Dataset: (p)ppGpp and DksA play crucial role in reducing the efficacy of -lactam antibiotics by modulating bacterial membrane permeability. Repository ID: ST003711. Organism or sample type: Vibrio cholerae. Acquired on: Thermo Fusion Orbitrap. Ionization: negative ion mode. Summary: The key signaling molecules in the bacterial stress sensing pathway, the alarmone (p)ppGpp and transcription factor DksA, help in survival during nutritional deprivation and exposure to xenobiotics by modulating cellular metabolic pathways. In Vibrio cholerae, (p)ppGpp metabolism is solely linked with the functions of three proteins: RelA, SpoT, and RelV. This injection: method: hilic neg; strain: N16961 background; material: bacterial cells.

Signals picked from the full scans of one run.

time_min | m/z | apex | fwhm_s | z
3.54 | 201.0598 | 5.4e3 | 18 | -
3.57 | 625.0126 | 1.6e4 | 23 | -
3.57 | 671.0877 | 1.2e4 | 43 | -
3.57 | 589.0540 | 1.1e4 | 28 | -
3.57 | 535.1062 | 8.1e3 | 18 | -
3.57 | 262.0392 | 7.5e3 | 9 | -
3.57 | 855.1376 | 6.8e3 | 16 | -
3.60 | 551.0801 | 4.4e4 | 25 | 1
3.60 | 349.0767 | 3.7e4 | 50 | 1
3.60 | 587.0569 | 2.4e4 | 25 | -
3.60 | 267.0196 | 2.2e4 | 9 | -
3.60 | 781.2053 | 2.1e4 | 19 | 1
3.60 | 660.9896 | 2.0e4 | 28 | -
3.60 | 491.0939 | 1.8e4 | 50 | -
3.60 | 803.2356 | 1.8e4 | 16 | 1
3.60 | 819.1612 | 1.3e4 | 16 | -
3.60 | 440.9807 | 1.1e4 | 48 | -
3.60 | 915.1237 | 1.0e4 | 27 | -
3.60 | 598.1503 | 9.2e3 | 43 | -
3.60 | 650.0437 | 6.1e3 | 39 | -
3.60 | 861.1941 | 5.5e3 | 7 | -
3.60 | 745.0202 | 5.4e3 | 32 | -
3.60 | 534.1706 | 5.3e3 | 12 | -
3.63 | 342.0095 | 3.4e4 | 51 | -
3.63 | 631.0692 | 2.0e4 | 46 | -
3.63 | 841.1911 | 1.9e4 | 16 | 1
3.63 | 418.1232 | 1.7e4 | 18 | -
3.63 | 557.1364 | 1.7e4 | 46 | -
3.63 | 657.0719 | 1.7e4 | 39 | -
3.63 | 627.0101 | 7.1e3 | 25 | -
3.63 | 760.1365 | 5.8e3 | 7 | -
3.63 | 352.0900 | 5.1e3 | 28 | -
3.63 | 917.1217 | 5.0e3 | 7 | -
3.63 | 435.2696 | 4.7e3 | 23 | -
3.66 | 647.0430 | 5.1e4 | 46 | 1
3.66 | 133.0154 | 3.7e4 | 14 | -
3.66 | 267.0220 | 2.4e4 | 16 | -
3.66 | 456.0790 | 2.1e4 | 18 | -
3.66 | 265.9196 | 1.2e4 | 12 | -
3.66 | 268.2353 | 1.2e4 | 11 | -
3.66 | 834.0692 | 8.3e3 | 14 | -
3.66 | 345.0014 | 8.2e3 | 44 | -
3.66 | 879.1452 | 8.1e3 | 21 | -
3.66 | 530.0294 | 7.8e3 | 25 | -
3.66 | 836.0672 | 5.7e3 | 12 | -
3.66 | 244.9962 | 5.2e3 | 16 | -
3.66 | 450.0155 | 5.1e3 | 34 | -
3.69 | 244.0828 | 3.2e4 | 74 | -
3.69 | 267.1284 | 1.9e4 | 9 | -
3.69 | 267.1143 | 1.2e4 | 7 | -
3.69 | 530.0117 | 1.1e4 | 19 | -
3.69 | 306.0446 | 8.2e3 | 46 | -
3.71 | 231.1351 | 4.5e4 | 12 | -
3.71 | 131.0348 | 1.7e4 | 18 | -
3.71 | 565.9884 | 1.5e4 | 19 | -
3.71 | 161.0454 | 1.4e4 | 12 | -
3.71 | 208.0476 | 7.4e3 | 27 | -
3.71 | 700.9423 | 7.1e3 | 28 | -
3.71 | 99.0450 | 6.6e3 | 76 | -
3.71 | 540.0401 | 4.8e3 | 11 | -
3.74 | 567.9855 | 1.3e4 | 19 | -
3.74 | 528.0324 | 1.3e4 | 14 | -
3.74 | 492.0557 | 9.9e3 | 18 | -
3.74 | 603.9622 | 9.0e3 | 23 | -
3.74 | 601.9652 | 8.0e3 | 16 | -
3.74 | 715.8507 | 5.7e3 | 12 | -
3.74 | 379.9835 | 5.5e3 | 11 | -
3.74 | 121.0391 | 5.1e3 | 19 | -
3.77 | 234.0036 | 2.6e4 | 19 | -
3.77 | 151.0389 | 1.6e4 | 30 | -
3.77 | 641.9184 | 6.4e3 | 14 | -
3.77 | 245.0862 | 5.0e3 | 32 | -
3.80 | 127.0011 | 5.7e4 | 50 | -
3.80 | 296.1002 | 2.9e4 | 46 | -
3.80 | 317.9650 | 6.5e3 | 14 | -
3.80 | 160.9113 | 5.4e3 | 55 | -
3.83 | 133.0154 | 5.2e4 | 11 | -
3.83 | 248.0192 | 1.6e4 | 30 | -
3.83 | 307.9363 | 1.4e4 | 20 | -
3.83 | 208.0008 | 1.1e4 | 18 | -
3.83 | 281.9335 | 1.0e4 | 16 | -
3.83 | 230.0671 | 8.1e3 | 37 | -
3.83 | 332.0770 | 6.6e3 | 12 | -
3.83 | 218.0296 | 6.4e3 | 19 | -
3.83 | 303.9333 | 5.8e3 | 12 | -
3.83 | 314.8851 | 5.3e3 | 14 | -
3.86 | 223.9748 | 4.2e4 | 18 | -
3.86 | 297.9074 | 4.1e4 | 16 | 1
3.86 | 335.8813 | 3.7e4 | 18 | -
3.86 | 120.9276 | 2.2e4 | 55 | -
3.86 | 259.9516 | 1.8e4 | 14 | -
3.86 | 319.9073 | 1.8e4 | 18 | -
3.86 | 337.8785 | 1.5e4 | 20 | -
3.86 | 137.9178 | 1.4e4 | 48 | -
3.86 | 225.9718 | 1.3e4 | 20 | -
3.86 | 181.0479 | 1.3e4 | 25 | -
3.86 | 267.0930 | 1.1e4 | 16 | -
3.86 | 162.9398 | 1.1e4 | 44 | -
3.86 | 321.9045 | 7.6e3 | 14 | -
3.86 | 209.8535 | 7.2e3 | 12 | -
3.86 | 301.9022 | 6.8e3 | 11 | -
3.86 | 340.0222 | 6.0e3 | 20 | -
3.86 | 112.0232 | 5.1e3 | 30 | -
3.86 | 371.8400 | 4.8e3 | 12 | -
3.89 | 333.8841 | 3.6e4 | 18 | -
3.89 | 135.9208 | 3.6e4 | 51 | -
3.89 | 135.0310 | 2.2e4 | 9 | -
3.89 | 317.9102 | 1.8e4 | 18 | -
3.89 | 211.0014 | 1.2e4 | 9 | -
3.89 | 261.9486 | 1.2e4 | 16 | -
3.89 | 243.9776 | 1.1e4 | 16 | -
3.89 | 336.1585 | 8.3e3 | 9 | -
3.89 | 245.9746 | 8.2e3 | 12 | -
3.89 | 283.9306 | 7.7e3 | 14 | -
3.89 | 545.9552 | 7.5e3 | 14 | -
3.89 | 166.8605 | 6.4e3 | 48 | -
3.89 | 183.1026 | 6.0e3 | 32 | -
3.89 | 363.1201 | 5.8e3 | 16 | -
3.89 | 285.2712 | 5.3e3 | 12 | -
3.92 | 133.0154 | 5.2e4 | 9 | -
3.92 | 188.0158 | 2.2e4 | 20 | -
3.92 | 300.8693 | 1.2e4 | 48 | -
3.92 | 248.0445 | 7.7e3 | 151 | -
3.92 | 320.7175 | 7.6e3 | 44 | -
3.92 | 373.8372 | 7.3e3 | 11 | -
3.92 | 116.0796 | 7.1e3 | 147 | -
3.92 | 309.9336 | 7.1e3 | 14 | -
3.92 | 127.0147 | 6.1e3 | 58 | -
3.92 | 93.0344 | 5.8e3 | 112 | -
3.92 | 454.8617 | 5.5e3 | 32 | -
3.95 | 543.9581 | 1.1e4 | 18 | -
3.95 | 121.9439 | 9.9e3 | 46 | -
3.95 | 493.8602 | 7.4e3 | 28 | -
3.95 | 180.0162 | 7.3e3 | 25 | -
3.95 | 250.9732 | 7.1e3 | 39 | -
3.95 | 304.0634 | 6.9e3 | 19 | -
3.98 | 118.9181 | 2.6e4 | 101 | -
3.98 | 302.0664 | 2.0e4 | 23 | -
3.98 | 602.9825 | 1.3e4 | 23 | -
3.98 | 378.9318 | 1.1e4 | 35 | -
3.98 | 262.7590 | 9.6e3 | 46 | -
3.98 | 154.0369 | 6.6e3 | 98 | -
3.98 | 158.1266 | 6.5e3 | 94 | -
3.98 | 490.8857 | 6.0e3 | 25 | -
3.98 | 310.8982 | 5.5e3 | 39 | -
3.98 | 124.0402 | 4.9e3 | 37 | -
3.98 | 200.1737 | 4.8e3 | 53 | -
4.01 | 119.9468 | 2.6e4 | 46 | -
4.01 | 146.9658 | 1.3e4 | 43 | -
4.01 | 284.9710 | 1.2e4 | 30 | -
4.01 | 402.9373 | 8.8e3 | 44 | -
4.01 | 104.9537 | 8.2e3 | 44 | -
4.01 | 313.0308 | 7.4e3 | 41 | -
4.01 | 327.0949 | 6.3e3 | 9 | -
4.01 | 569.7898 | 6.1e3 | 21 | -
4.01 | 416.9530 | 6.1e3 | 28 | -
4.01 | 408.9466 | 6.1e3 | 27 | -
4.01 | 162.8423 | 6.0e3 | 23 | -
4.01 | 469.0521 | 5.9e3 | 19 | -
4.01 | 114.9339 | 5.6e3 | 35 | -
4.01 | 752.8449 | 5.5e3 | 19 | -
4.01 | 245.0907 | 4.8e3 | 19 | -
4.04 | 345.9949 | 1.7e4 | 37 | -
4.04 | 540.7739 | 1.7e4 | 32 | -
4.04 | 130.9573 | 1.1e4 | 67 | -
4.04 | 268.7933 | 1.1e4 | 44 | -
4.04 | 276.8249 | 9.1e3 | 48 | -
4.04 | 426.9818 | 7.6e3 | 30 | -
4.04 | 136.8929 | 5.6e3 | 62 | -
4.04 | 314.7309 | 5.5e3 | 18 | -
4.04 | 468.2475 | 5.1e3 | 51 | -
4.04 | 190.0370 | 4.9e3 | 27 | -
4.07 | 223.0015 | 2.6e4 | 50 | -
4.07 | 186.0489 | 1.9e4 | 64 | -
4.07 | 135.9709 | 1.4e4 | 122 | -
4.07 | 602.7270 | 1.1e4 | 32 | -
4.07 | 302.0996 | 1.0e4 | 35 | -
4.07 | 304.9991 | 9.2e3 | 39 | -
4.07 | 546.7658 | 6.8e3 | 30 | -
4.07 | 231.0277 | 6.3e3 | 48 | -
4.07 | 271.0589 | 5.2e3 | 30 | -
4.07 | 764.5686 | 5.0e3 | 23 | -
4.07 | 173.0042 | 4.8e3 | 25 | -
4.10 | 247.0474 | 4.5e4 | 53 | -
4.10 | 303.0020 | 2.7e4 | 39 | -
4.10 | 529.0498 | 2.6e4 | 34 | -
4.10 | 329.0047 | 2.3e4 | 57 | -
4.10 | 470.8355 | 1.9e4 | 34 | -
4.10 | 618.7007 | 1.6e4 | 21 | -
4.10 | 344.9687 | 1.6e4 | 27 | -
4.10 | 452.8643 | 1.5e4 | 28 | -
4.10 | 692.6334 | 1.2e4 | 23 | -
4.10 | 294.1793 | 1.1e4 | 183 | -
4.10 | 396.9028 | 1.0e4 | 41 | -
4.10 | 327.0465 | 8.6e3 | 50 | -
4.10 | 372.8641 | 7.7e3 | 35 | -
4.10 | 694.6310 | 7.7e3 | 28 | -
4.10 | 604.9797 | 7.1e3 | 7 | -
4.10 | 406.9494 | 6.9e3 | 138 | -
4.10 | 151.0400 | 6.5e3 | 51 | -
